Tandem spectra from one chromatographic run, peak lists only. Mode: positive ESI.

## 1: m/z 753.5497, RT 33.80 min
tall [above 40% of base peak] | 358.7570 / 270.7112 / 117.0947 / 311.3183 / 574.3867 / 751.5333 / 264.2119 / 314.7257 / 387.7843 / 133.0835 / 315.2312
medium [10-40%] | 317.7144 / 347.2019 / 463.3453 / 369.3727 / 621.4111 / 339.7043 / 336.7390 / 341.3547 / 622.4201 / 542.8459 / 329.2932 / 290.7508 / 451.3075 / 322.8723 / 390.7340 / 382.8375 / 299.7197

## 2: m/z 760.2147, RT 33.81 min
tall [above 40% of base peak] | 371.1075 / 760.2050 / 299.0580 / 369.3672 / 758.5876 / 311.3336
medium [10-40%] | 300.0619 / 372.0893 / 341.3468 / 355.0724 / 370.3714 / 563.3928 / 357.0465 / 373.0923 / 485.3112 / 285.0125 / 598.4304 / 757.5912 / 283.2561 / 297.1001 / 429.0835 / 483.3432 / 309.2805 / 365.2710 / 317.2301 / 445.1095 / 458.3332 / 265.1869

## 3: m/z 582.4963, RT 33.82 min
tall [above 40% of base peak] | 582.4891 / 301.2716
medium [10-40%] | 302.2762 / 359.3103
short [below 10%] | 417.3523 / 319.2859 / 377.3306 / 131.1033 / 111.1136 / 371.2288 / 299.2908 / 303.2782 / 360.3217 / 117.0875 / 566.4628 / 565.4586 / 580.5932 / 317.2693 / 97.0967 / 103.0694 / 213.2206

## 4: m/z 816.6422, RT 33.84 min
tall [above 40% of base peak] | 369.3744 / 801.5817 / 321.7469 / 350.8070 / 794.5250 / 302.2908 / 541.3921 / 306.7361 / 491.8559
medium [10-40%] | 311.3282 / 115.0696 / 678.4133 / 365.7744 / 309.1993 / 444.8317 / 802.5554 / 383.3113 / 477.3657 / 737.4736 / 313.7432 / 433.8257 / 300.2334 / 388.7371 / 795.5302 / 338.2009 / 663.4348 / 283.2159 / 399.3792

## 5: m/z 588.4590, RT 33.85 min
tall [above 40% of base peak] | 588.4526
short [below 10%] | 309.2877 / 586.5214 / 325.3064 / 585.5811 / 574.4061 / 310.2810 / 291.2366 / 107.0932 / 586.8015 / 130.1715 / 329.8357 / 150.0598 / 435.2056 / 308.3000 / 447.2354 / 109.0934 / 322.2342 / 514.3884 / 317.1996 / 363.0411

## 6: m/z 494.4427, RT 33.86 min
tall [above 40% of base peak] | 492.4348
medium [10-40%] | 381.7973 / 343.3209 / 285.2903 / 375.1964 / 416.2224 / 283.2575 / 101.0603 / 432.3406 / 466.3818 / 455.1751 / 333.2958 / 336.2060 / 283.1679 / 419.3750 / 452.5383 / 270.3086 / 311.3023 / 349.2598 / 368.3296 / 325.2850 / 377.2033 / 157.9936 / 383.2568
short [below 10%] | 254.2119 / 294.2129 / 337.2106 / 450.3741

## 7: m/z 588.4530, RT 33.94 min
tall [above 40% of base peak] | 588.4510
short [below 10%] | 309.2826 / 586.4904 / 585.4751

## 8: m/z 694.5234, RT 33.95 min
tall [above 40% of base peak] | 117.0882 / 407.3204 / 115.0725 / 692.6039 / 349.2630 / 291.2192 / 341.3284 / 692.4797 / 299.7200 / 399.3831 / 465.3357 / 387.2380 / 523.3940 / 691.4836 / 505.3505 / 309.2751 / 262.1908 / 313.2001 / 503.3201
medium [10-40%] | 674.5210 / 320.2377 / 679.4373 / 271.1836 / 500.3876 / 447.2822 / 273.1746 / 383.7381 / 496.2440

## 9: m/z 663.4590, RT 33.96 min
tall [above 40% of base peak] | 663.4587 / 607.3837 / 608.3868 / 383.1466
medium [10-40%] | 439.2104 / 661.4880 / 551.3224 / 495.2709 / 341.3378 / 283.2774 / 440.2038 / 552.3109 / 309.2198 / 609.3995
short [below 10%] | 324.7122 / 384.1408 / 327.0722 / 503.3023 / 496.2585 / 407.3011 / 265.1920 / 295.6829 / 311.8589 / 347.2863 / 287.7053 / 309.7852 / 563.3902 / 307.0868

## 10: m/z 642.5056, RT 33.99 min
tall [above 40% of base peak] | 130.1571
medium [10-40%] | 640.5386
short [below 10%] | 315.2914 / 623.5046 / 642.5082 / 285.2727 / 459.2814 / 514.3354 / 283.2054 / 131.1659 / 401.2561 / 431.3575 / 280.1893 / 302.7191 / 407.3101 / 371.2406 / 311.3201 / 627.4486 / 101.0707 / 392.1541 / 132.1611 / 272.1852 / 455.3501 / 513.3610 / 269.2644 / 535.4385 / 115.0445 / 337.1264

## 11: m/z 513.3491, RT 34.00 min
tall [above 40% of base peak] | 457.2824 / 513.3532
medium [10-40%] | 458.2829 / 510.3814 / 511.3947 / 289.1001 / 345.1633 / 459.2907
short [below 10%] | 401.2275 / 471.0919 / 290.0988 / 510.5149 / 473.1062 / 495.3999 / 486.4166 / 301.2571 / 399.2500 / 510.9006 / 459.4291 / 479.4129

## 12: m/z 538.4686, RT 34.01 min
tall [above 40% of base peak] | 536.6017
medium [10-40%] | 299.2931 / 521.4412 / 536.3353
short [below 10%] | 327.1992 / 283.2595 / 282.3086 / 357.3188 / 284.3279 / 535.6656 / 522.4238 / 281.2914 / 507.8288 / 297.2623 / 113.1374 / 535.3818 / 133.0968 / 326.1871 / 360.3520 / 477.4470 / 111.1185 / 300.2877 / 320.2136 / 279.0215 / 381.8232 / 443.2612

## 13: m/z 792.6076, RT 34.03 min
tall [above 40% of base peak] | 130.1587
medium [10-40%] | 131.1582
short [below 10%] | 792.6127

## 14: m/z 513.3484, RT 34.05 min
tall [above 40% of base peak] | 513.3541 / 457.2853 / 289.1041
medium [10-40%] | 458.2874 / 345.1595 / 511.3942 / 510.3919
short [below 10%] | 459.2883 / 290.0977 / 275.0724 / 319.2729 / 327.2022 / 133.0831 / 401.2130 / 346.1630 / 251.0999 / 352.3159 / 466.1614 / 301.1816 / 120.0403 / 148.1073 / 284.1895 / 437.2286 / 155.9848 / 381.2203 / 510.8082 / 472.1856 / 495.4619

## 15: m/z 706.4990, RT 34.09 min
tall [above 40% of base peak] | 663.4494 / 664.4536 / 439.1983
medium [10-40%] | 495.2670 / 383.1382 / 607.3885 / 440.2036 / 665.4648 / 496.2690
short [below 10%] | 327.0688 / 384.1407 / 706.4904 / 551.3289 / 608.3925 / 609.3918 / 497.2488

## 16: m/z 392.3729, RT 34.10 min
tall [above 40% of base peak] | 285.2742 / 286.2781 / 343.3191
medium [10-40%] | 375.3448 / 117.0987 / 96.0788 / 130.1568 / 387.7778 / 348.2664 / 120.0832 / 110.0919 / 349.1285 / 376.3522 / 390.3203 / 130.0005 / 344.3314
short [below 10%] | 343.7962 / 343.0250 / 377.3792 / 356.4231 / 287.7496 / 284.7310 / 283.7776 / 342.9176 / 344.6754

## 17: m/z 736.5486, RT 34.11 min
tall [above 40% of base peak] | 736.5402 / 663.4514 / 734.5355 / 439.1964 / 733.5508 / 664.4432
medium [10-40%] | 495.2641 / 369.3684 / 383.1448 / 295.7054 / 427.4083 / 680.4556 / 399.3648 / 543.4863 / 496.2661 / 565.2983 / 341.3238 / 291.2115 / 280.1915 / 309.2315 / 511.4115 / 370.3854 / 447.2837 / 733.9912 / 375.1879 / 389.2309 / 368.7374 / 419.2533

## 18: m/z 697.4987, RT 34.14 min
tall [above 40% of base peak] | 117.0876 / 273.1862 / 309.2689 / 291.2095 / 683.5267 / 621.4117 / 302.2064 / 387.2299 / 115.0713 / 389.2537 / 563.3699 / 447.3103 / 505.3304 / 679.4836 / 677.4634 / 681.4957 / 680.4333 / 371.1770 / 349.2578 / 545.3495 / 695.4767
medium [10-40%] | 439.2094 / 130.1587 / 274.1895 / 390.2414 / 407.2938 / 540.4049 / 639.4884

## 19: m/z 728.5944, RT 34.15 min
tall [above 40% of base peak] | 685.4306 / 686.4370
medium [10-40%] | 687.4422 / 726.4559
short [below 10%] | 292.7201 / 301.2694 / 711.5475 / 688.4288 / 117.0869 / 270.7180 / 365.7535 / 337.2595

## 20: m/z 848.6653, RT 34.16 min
tall [above 40% of base peak] | 341.3425 / 311.3369 / 399.3789 / 648.4399 / 312.7686 / 313.3023 / 367.8136 / 323.2889 / 333.2843 / 351.2794 / 667.3433 / 273.1763 / 378.8028 / 591.3571 / 288.1967 / 338.7229 / 513.3907 / 484.9154 / 186.2224 / 325.2219 / 577.4484
medium [10-40%] | 731.6475 / 312.3303 / 345.2391 / 362.2396 / 118.0986 / 314.2555 / 565.4721

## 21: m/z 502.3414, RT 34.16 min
tall [above 40% of base peak] | 500.3963 / 499.3971
medium [10-40%] | 390.2168 / 446.2746 / 309.2868
short [below 10%] | 447.2729 / 102.1234 / 310.2805 / 324.1705 / 460.1406 / 362.2922 / 391.2032 / 130.1546 / 115.0900 / 280.0916 / 372.2867 / 498.0326 / 424.1312 / 299.2813 / 414.3039 / 499.1500 / 116.9699 / 431.2740 / 91.0417 / 292.2048 / 488.3369 / 419.2117 / 487.3067

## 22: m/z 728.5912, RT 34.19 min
tall [above 40% of base peak] | 728.5861 / 685.4307
medium [10-40%] | 686.4404 / 687.4357
short [below 10%] | 726.4622 / 301.2662 / 292.7164 / 688.4666 / 302.2766 / 321.7380 / 711.5566 / 117.0909 / 712.5710 / 375.2391 / 111.1142 / 726.0421 / 279.7039

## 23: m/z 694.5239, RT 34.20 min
tall [above 40% of base peak] | 407.3023 / 117.0861 / 349.2626 / 291.2220 / 679.4738 / 273.1795 / 523.3755
medium [10-40%] | 270.7031 / 425.3102 / 389.2529 / 505.3392 / 429.2870 / 465.3494 / 680.4661 / 694.5233 / 483.3477 / 563.3618 / 441.3286 / 663.4614 / 559.3076 / 293.2075 / 313.1951 / 621.4127 / 692.4785 / 357.7672 / 115.0668 / 367.2696 / 371.2284

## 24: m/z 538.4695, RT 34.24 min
tall [above 40% of base peak] | 315.2868 / 538.4649
medium [10-40%] | 316.2916 / 373.3304 / 536.6074
short [below 10%] | 131.1040 / 257.2546 / 97.0964 / 333.3003 / 521.4501 / 431.3668 / 374.3339 / 117.0884 / 285.2822 / 275.2572 / 258.2505

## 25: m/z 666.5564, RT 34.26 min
tall [above 40% of base peak] | 664.4543 / 608.3985 / 383.1322 / 327.0764 / 663.4527 / 607.4000 / 552.3305
medium [10-40%] | 551.3243 / 609.3929 / 439.2043 / 384.1385 / 440.2139 / 328.0778 / 495.2568 / 109.0936 / 145.1183 / 481.2838 / 283.2662 / 610.4028 / 341.2662 / 496.2631 / 645.2338
short [below 10%] | 303.2070 / 389.2467 / 273.1707 / 371.2311 / 589.7937 / 406.4301

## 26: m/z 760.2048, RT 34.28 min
tall [above 40% of base peak] | 371.1010 / 299.0618
medium [10-40%] | 355.0666 / 372.1074 / 373.0946 / 101.0670 / 285.0095 / 760.1944 / 297.0786 / 102.1259 / 429.0817 / 445.1116 / 281.0523 / 300.0642
short [below 10%] | 301.0544 / 282.0534 / 447.1014 / 266.9975 / 356.0699 / 374.0998 / 357.0662 / 359.0250 / 758.6204 / 286.0085 / 322.0744 / 369.3798 / 446.1278 / 298.0786

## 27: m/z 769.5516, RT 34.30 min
tall [above 40% of base peak] | 769.5490 / 385.3622 / 371.1021 / 341.3284 / 355.0754
medium [10-40%] | 635.3923 / 295.6947 / 762.0564 / 110.0608 / 117.0914 / 342.7752 / 761.0253 / 767.5289 / 299.0718 / 356.0765 / 605.5018 / 103.1280 / 465.8623 / 355.7802 / 412.3482 / 133.0888 / 289.7930 / 505.8613 / 327.2029 / 579.4597 / 613.3387 / 755.6111 / 648.7767

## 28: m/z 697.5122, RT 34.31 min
tall [above 40% of base peak] | 679.4658 / 447.2851 / 683.5175 / 505.3312 / 117.0860 / 697.5196 / 389.2431 / 563.3722 / 429.2906
medium [10-40%] | 262.1899 / 311.2998 / 302.2059 / 291.2264 / 621.4182 / 445.2713 / 677.4360 / 447.4188 / 680.4944 / 367.2744 / 295.2045 / 350.2593 / 118.0907 / 291.7120 / 331.2132 / 661.4252 / 561.3548 / 448.3044 / 523.3728

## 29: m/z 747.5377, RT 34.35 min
tall [above 40% of base peak] | 747.5325
medium [10-40%] | 341.3368 / 745.5720 / 355.7833 / 739.0240 / 739.5323 / 744.5706 / 663.4489 / 133.0820 / 385.3545 / 295.6952 / 265.1689 / 356.2961
short [below 10%] | 274.1701 / 612.8818 / 729.5206 / 311.3123 / 604.8840 / 377.8214 / 742.5636 / 333.7740 / 440.2122 / 297.1590 / 333.1885 / 131.0617 / 377.2116 / 740.4867 / 596.5012

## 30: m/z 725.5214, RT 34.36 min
tall [above 40% of base peak] | 685.4297
medium [10-40%] | 686.4368 / 663.4537
short [below 10%] | 664.4473 / 439.1990 / 725.5233 / 495.2565 / 117.0862 / 301.2800 / 440.1989 / 496.2769 / 687.4525 / 383.1367 / 717.0042 / 665.4528 / 378.3098 / 722.5038 / 711.5580 / 723.5120 / 276.1510 / 341.3437 / 295.6993 / 384.1408 / 608.4014 / 447.4050 / 355.7860 / 314.2364 / 709.5390

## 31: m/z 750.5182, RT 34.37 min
tall [above 40% of base peak] | 750.5293 / 748.5475 / 385.3577 / 748.0515 / 747.5328 / 662.4225 / 306.7387
medium [10-40%] | 328.7451 / 741.4984 / 298.7410 / 350.7695 / 299.7253 / 117.0851 / 333.7770 / 355.7840 / 343.7660 / 292.2378 / 298.2346 / 287.1801 / 291.7378 / 314.2650 / 313.7525 / 341.3295 / 416.7962 / 444.3472 / 481.3480 / 309.2128 / 133.0851

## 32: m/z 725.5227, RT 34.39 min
tall [above 40% of base peak] | 685.4357 / 686.4390
medium [10-40%] | 725.5217 / 663.4561 / 664.4507 / 439.2021 / 341.3384 / 687.4367 / 495.2636 / 301.2717 / 383.1375
short [below 10%] | 711.5519 / 717.5156 / 723.5278 / 496.2616 / 440.2078 / 717.9865 / 385.3683 / 665.4464 / 717.0043 / 377.7985 / 719.4938 / 333.7673 / 355.7879 / 353.2190 / 117.0891 / 491.4278 / 718.4953

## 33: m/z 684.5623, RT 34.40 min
tall [above 40% of base peak] | 684.5573
medium [10-40%] | 664.4625 / 665.4572
short [below 10%] | 384.1474 / 666.4553 / 440.2010 / 608.3959 / 667.5291 / 383.1432 / 439.2089 / 609.3881 / 341.3419 / 327.0770 / 328.0818 / 610.3975 / 682.4647 / 292.7216 / 403.3405 / 537.4910 / 668.5500 / 553.3235 / 552.3210 / 117.0816 / 496.2624 / 497.2724 / 321.7362 / 441.2157 / 498.2668

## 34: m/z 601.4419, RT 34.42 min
tall [above 40% of base peak] | 563.3762 / 487.3380 / 295.1770 / 258.1719 / 583.4435
medium [10-40%] | 513.3467 / 91.0532 / 473.2920 / 265.1588 / 598.5583 / 109.0965 / 309.2266 / 338.3120 / 353.2209 / 101.0991 / 429.2817 / 301.0826 / 365.1090 / 371.3054 / 404.2087 / 464.3477 / 101.0551 / 266.2039 / 344.7353 / 366.7762 / 599.2469 / 300.1390 / 483.3468

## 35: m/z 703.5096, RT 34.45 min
tall [above 40% of base peak] | 663.4455 / 703.5022 / 341.3440 / 495.2646
medium [10-40%] | 439.2071 / 694.9908 / 701.5137 / 385.3690 / 383.1425 / 664.4370 / 115.0772 / 697.4510 / 133.0927 / 441.2733 / 297.3062 / 684.5313 / 317.7032 / 695.4938 / 700.5219 / 696.4658 / 283.1778 / 358.2606 / 607.3820 / 503.2901 / 543.3770 / 696.0282 / 355.7852 / 327.0876

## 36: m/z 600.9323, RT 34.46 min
tall [above 40% of base peak] | 415.2428 / 371.2375 / 130.1545 / 302.2129 / 349.2581 / 542.3753 / 117.0891
medium [10-40%] | 488.3548 / 447.3229 / 505.3134 / 313.1996 / 598.5791 / 394.2888 / 598.4745 / 97.0249 / 99.0729 / 100.0812 / 293.7057 / 448.3570 / 307.2823 / 469.3178 / 391.1841 / 584.4380 / 583.4231 / 581.4995 / 331.2715 / 555.4703 / 133.0783

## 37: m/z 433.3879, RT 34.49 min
tall [above 40% of base peak] | 415.2523 / 349.1742
medium [10-40%] | 107.0392 / 109.0896 / 371.2240 / 133.0930 / 292.1863 / 387.1797 / 431.4257 / 310.0596 / 391.2365 / 394.3002 / 291.0568 / 393.9758 / 431.1557 / 381.1239 / 417.7828 / 431.2590 / 327.0528 / 416.2513 / 121.0996 / 379.2867 / 299.3034
short [below 10%] | 364.9177 / 382.0224 / 364.8258

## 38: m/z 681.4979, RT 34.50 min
tall [above 40% of base peak] | 663.4478 / 439.2022 / 664.4512
medium [10-40%] | 383.1382 / 341.3371 / 607.3812 / 495.2566 / 385.3633 / 327.0749 / 672.9745 / 403.3541 / 679.4670 / 440.2036 / 345.3055 / 665.4774
short [below 10%] | 384.1397 / 363.3071 / 355.7813 / 551.3279 / 667.5502 / 336.2521 / 298.1688 / 309.1860 / 353.2092 / 328.0791 / 358.2747 / 117.0870 / 361.7347

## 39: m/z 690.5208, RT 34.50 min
tall [above 40% of base peak] | 690.5196
medium [10-40%] | 291.2176 / 341.3382
short [below 10%] | 295.2000 / 324.2269 / 688.4982 / 299.7260 / 117.0858 / 523.3737 / 407.3016 / 293.2213 / 342.3381 / 283.2989 / 292.7147 / 465.3575 / 349.2578 / 621.4153 / 273.1846 / 328.7517 / 389.2379 / 306.1481 / 344.2275 / 331.2226 / 399.3776 / 365.2778 / 674.5234 / 425.3241 / 409.3117

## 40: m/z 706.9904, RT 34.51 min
tall [above 40% of base peak] | 663.4453 / 439.2010 / 664.4459
medium [10-40%] | 314.7331 / 270.7025 / 704.5010 / 276.1523 / 254.1391 / 300.2256 / 291.2217 / 369.3701 / 133.0859 / 370.3703 / 695.9897 / 703.9922 / 377.2068 / 421.2343 / 495.2613 / 440.1962 / 342.3425 / 353.2235 / 117.0907 / 386.3678 / 401.7862 / 574.3646 / 292.7252 / 356.7874 / 341.3289

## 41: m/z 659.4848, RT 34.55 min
tall [above 40% of base peak] | 639.6153 / 657.5914 / 656.5879 / 341.3383 / 309.1971 / 282.2721 / 385.3646 / 659.4769 / 342.3426
medium [10-40%] | 459.2794 / 651.4697 / 638.5984 / 641.4906 / 301.2211 / 353.2122 / 355.7924 / 133.0800 / 650.9697 / 314.2396 / 117.0871 / 421.2208 / 505.2868 / 333.7755 / 460.2829 / 283.2943 / 623.5105 / 358.2694 / 375.2039

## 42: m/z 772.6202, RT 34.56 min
tall [above 40% of base peak] | 467.0988 / 350.7684 / 371.0908 / 755.5870 / 329.3076 / 341.3771 / 299.0605 / 353.2187 / 355.0795 / 343.7514 / 567.4440 / 764.5167 / 283.2020 / 268.1910 / 313.7599 / 367.0601 / 371.2863 / 328.7437
medium [10-40%] | 115.0708 / 357.7660 / 372.7812 / 306.7350 / 309.2317 / 395.2131 / 288.0036 / 518.5579 / 286.2705 / 608.4816

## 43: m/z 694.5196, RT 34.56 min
tall [above 40% of base peak] | 563.3693 / 291.2112 / 447.2889 / 505.3330 / 679.4573 / 273.1837 / 331.2184 / 367.2740 / 621.4149 / 302.2095 / 523.3883 / 407.2979 / 389.2448 / 564.3698 / 349.2538 / 262.1890 / 117.0921
medium [10-40%] | 622.4225 / 270.7027 / 309.2549 / 561.3682 / 487.3290 / 341.3364 / 692.4865 / 329.2601 / 465.3427 / 466.3525 / 445.2800

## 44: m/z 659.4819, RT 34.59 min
tall [above 40% of base peak] | 341.3338 / 133.0853 / 639.6093 / 659.4813 / 638.5964 / 459.2809 / 657.4741
medium [10-40%] | 640.6050 / 297.3118 / 397.2427 / 657.5974 / 385.3708 / 516.3083 / 441.2731 / 327.1992 / 653.4326 / 499.3599 / 309.1843 / 415.2523 / 342.3533 / 653.9475 / 295.6873 / 377.2041 / 333.1886 / 333.7735 / 353.2089 / 421.2289 / 274.1740

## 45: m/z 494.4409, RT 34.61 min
tall [above 40% of base peak] | 329.3023
medium [10-40%] | 285.2764 / 387.3359 / 111.1124 / 492.4442 / 330.3026
short [below 10%] | 347.3177 / 445.3987 / 388.3407 / 286.2748 / 287.2879 / 426.7951 / 191.1166 / 477.4083 / 297.2647 / 321.2327 / 254.1925 / 464.4113 / 371.2421 / 205.9793 / 411.0909 / 97.0974 / 130.0419 / 306.1795 / 101.0589 / 337.8352 / 319.8811 / 321.9720

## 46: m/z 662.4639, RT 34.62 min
tall [above 40% of base peak] | 341.3419 / 662.4630 / 377.2162 / 385.3658 / 133.0833 / 265.1648 / 298.1656
medium [10-40%] | 380.2898 / 525.3256 / 333.1944 / 336.2572 / 320.1754 / 254.1365 / 270.7173 / 353.2359 / 646.4972 / 455.3294 / 89.0518 / 331.1757 / 356.2558 / 375.1942 / 358.2672 / 419.2139 / 507.2586 / 314.7501 / 558.4278 / 117.0859 / 318.8965

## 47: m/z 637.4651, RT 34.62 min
tall [above 40% of base peak] | 385.3684 / 341.3482 / 133.0855 / 377.2182 / 623.4993 / 353.2217 / 336.2525
medium [10-40%] | 327.1928 / 276.1577 / 371.2231 / 485.3080 / 635.4672 / 617.4036 / 386.3625 / 595.3583 / 309.2064 / 295.6797 / 315.2930 / 431.3533 / 402.2891 / 265.1597 / 316.2168 / 333.1900 / 421.2345 / 427.2131 / 502.8215 / 444.3623 / 378.2975

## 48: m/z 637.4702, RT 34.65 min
tall [above 40% of base peak] | 341.3410 / 385.3618 / 623.5177 / 133.0871 / 309.1967 / 628.9258
medium [10-40%] | 265.1697 / 353.2310 / 342.3517 / 637.4658 / 421.2365 / 282.1830 / 631.4178 / 574.3560 / 377.8054 / 592.3569 / 634.6047 / 621.4909 / 429.3739 / 414.2729 / 386.3724 / 629.4673 / 485.2955 / 547.3405

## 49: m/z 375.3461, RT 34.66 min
tall [above 40% of base peak] | 373.2256 / 110.0702 / 297.2555 / 359.0970
medium [10-40%] | 363.1686 / 361.1590 / 327.1922 / 268.1997 / 326.7166

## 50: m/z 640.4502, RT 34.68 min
tall [above 40% of base peak] | 133.0852 / 638.4992 / 341.3445 / 623.5137 / 629.4595 / 355.7971 / 638.6582 / 298.1701 / 327.2029 / 371.2317 / 503.3234
medium [10-40%] | 353.2209 / 385.3678 / 301.2744 / 608.3819 / 117.0869 / 295.6981 / 637.6281 / 441.2589 / 297.3127 / 372.2294 / 342.3530 / 386.3728 / 637.4523 / 309.2096 / 628.9484 / 624.5046 / 354.2179

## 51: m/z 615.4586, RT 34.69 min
tall [above 40% of base peak] | 133.0844 / 615.4581 / 341.3448 / 385.3687 / 415.2523 / 309.1905
medium [10-40%] | 327.2343 / 441.2627 / 421.2292 / 613.3471 / 613.4713 / 612.4871 / 353.2070 / 397.2506 / 472.3316 / 596.4675 / 569.3103 / 371.2354 / 265.1679 / 386.3857 / 612.6223 / 117.0831 / 342.3347 / 303.7418 / 130.1568 / 306.7354 / 311.2757 / 297.2956

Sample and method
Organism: Paracoccus homiensis
Instrument: micrOTOF-Q II
Preparation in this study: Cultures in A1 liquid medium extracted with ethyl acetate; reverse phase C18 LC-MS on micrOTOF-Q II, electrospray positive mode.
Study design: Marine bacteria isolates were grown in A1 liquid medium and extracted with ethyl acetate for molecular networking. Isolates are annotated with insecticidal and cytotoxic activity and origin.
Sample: insecticidal activity class: C; extract: ethyl acetate; medium: A1 liquid medium; method: C18 reverse phase, ESI positive, micrOTOF-Q II; material: bacterial culture extract
Project: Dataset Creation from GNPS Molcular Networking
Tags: Marine, Bacteria
